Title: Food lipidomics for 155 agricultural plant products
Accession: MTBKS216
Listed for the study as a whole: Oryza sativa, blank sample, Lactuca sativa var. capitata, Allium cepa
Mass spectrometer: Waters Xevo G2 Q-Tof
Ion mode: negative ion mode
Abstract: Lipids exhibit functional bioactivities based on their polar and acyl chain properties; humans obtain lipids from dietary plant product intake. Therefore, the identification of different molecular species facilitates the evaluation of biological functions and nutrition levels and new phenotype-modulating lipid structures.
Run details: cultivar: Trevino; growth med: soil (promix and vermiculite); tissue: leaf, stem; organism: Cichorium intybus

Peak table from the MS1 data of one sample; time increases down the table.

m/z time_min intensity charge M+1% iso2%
136.051 6.62 3.5e2 - - -
703.483 6.62 1.5e2 - - -
587.500 6.63 2.1e2 - - -
605.586 6.63 2.0e2 - - -
769.444 6.64 1.6e2 - - -
736.682 6.65 5.4e2 - - -
773.662 6.65 3.3e2 - - -
673.457 6.65 2.9e2 - - -
834.630 6.66 3.3e2 - - -
897.666 6.66 3.2e2 - - -
938.538 6.66 2.9e2 - - -
137.010 6.66 2.8e2 - - -
799.672 6.67 3.6e2 - - -
871.637 6.68 4.6e2 - - -
916.707 6.68 3.4e2 - - -
939.530 6.68 3.2e2 - - -
899.664 6.68 2.8e2 - - -
752.671 6.68 2.3e2 - - -
563.518 6.68 1.9e2 - - -
452.461 6.68 1.6e2 - - -
101.937 6.68 1.5e2 - - -
914.692 6.69 5.1e2 - - -
615.533 6.69 4.2e2 - - -
320.721 6.69 2.7e2 - - -
691.432 6.70 5.3e2 - - -
843.585 6.70 3.2e2 - - -
195.815 6.70 2.1e2 - - -
758.466 6.70 1.8e2 - - -
896.669 6.71 1.8e2 - - -
1441.938 6.71 2.3e2 - - -
672.469 6.72 6.7e2 - - -
794.435 6.72 1.8e2 - - -
1442.874 6.72 1.8e2 - - -
517.462 6.72 1.5e2 - - -
1010.783 6.72 2.2e2 - - -
534.504 6.72 2.1e2 - - -
972.773 6.72 1.9e2 - - -
833.508 6.73 2.4e2 - - -
691.442 6.73 2.2e2 - - -
913.698 6.73 3.4e2 - - -
